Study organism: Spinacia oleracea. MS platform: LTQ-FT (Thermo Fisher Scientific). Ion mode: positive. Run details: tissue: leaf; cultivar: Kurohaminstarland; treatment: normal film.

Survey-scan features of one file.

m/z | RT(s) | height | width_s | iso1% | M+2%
304.640 | 32 | 9.2e3 | 51 | - | -
309.998 | 56 | 9.2e3 | 34 | - | -
304.640 | 123 | 8.7e3 | 79 | - | -
812.422 | 152 | 8.7e3 | 13 | - | -
203.098 | 152 | 8.0e3 | 52 | - | -
405.207 | 183 | 1.5e4 | 10 | - | -
405.458 | 183 | 1.2e4 | 10 | - | -
308.001 | 183 | 1.2e4 | 248 | 8 | 78
304.640 | 183 | 1.2e4 | 44 | 22 | -
203.098 | 183 | 8.5e3 | 10 | - | -
1362.270 | 183 | 8.4e3 | 10 | 18 | -
818.416 | 183 | 8.1e3 | 10 | 76 | -
405.207 | 254 | 1.8e4 | 10 | - | -
821.410 | 254 | 1.7e4 | 314 | 35 | -
405.458 | 254 | 1.4e4 | 10 | - | -
309.998 | 254 | 1.1e4 | 53 | - | -
304.640 | 254 | 1.0e4 | 61 | 19 | -
203.098 | 254 | 9.6e3 | 16 | 29 | -
818.417 | 254 | 7.9e3 | 10 | 66 | -
309.998 | 282 | 8.1e3 | 86 | - | -
304.640 | 291 | 7.9e3 | 40 | - | -
405.458 | 366 | 1.0e4 | 11 | - | -
304.641 | 366 | 1.0e4 | 16 | - | -
614.278 | 371 | 2.7e4 | 14 | - | -
789.781 | 371 | 2.3e4 | 9 | - | -
552.851 | 371 | 2.3e4 | 9 | - | -
1382.086 | 371 | 1.7e4 | 10 | - | -
1105.680 | 371 | 1.6e4 | 11 | - | -
460.711 | 371 | 1.6e4 | 12 | - | -
502.593 | 371 | 1.6e4 | 9 | - | -
921.406 | 371 | 1.5e4 | 11 | - | -
394.895 | 371 | 1.5e4 | 6 | - | -
368.567 | 371 | 1.1e4 | 14 | - | -
425.273 | 371 | 1.0e4 | 14 | - | -
368.571 | 371 | 8.7e3 | 11 | - | -
614.289 | 372 | 1.6e4 | 8 | - | -
691.073 | 372 | 1.5e4 | 13 | - | -
552.861 | 372 | 1.4e4 | 11 | - | -
394.902 | 372 | 1.1e4 | 6 | - | -
425.280 | 372 | 9.5e3 | 6 | - | -
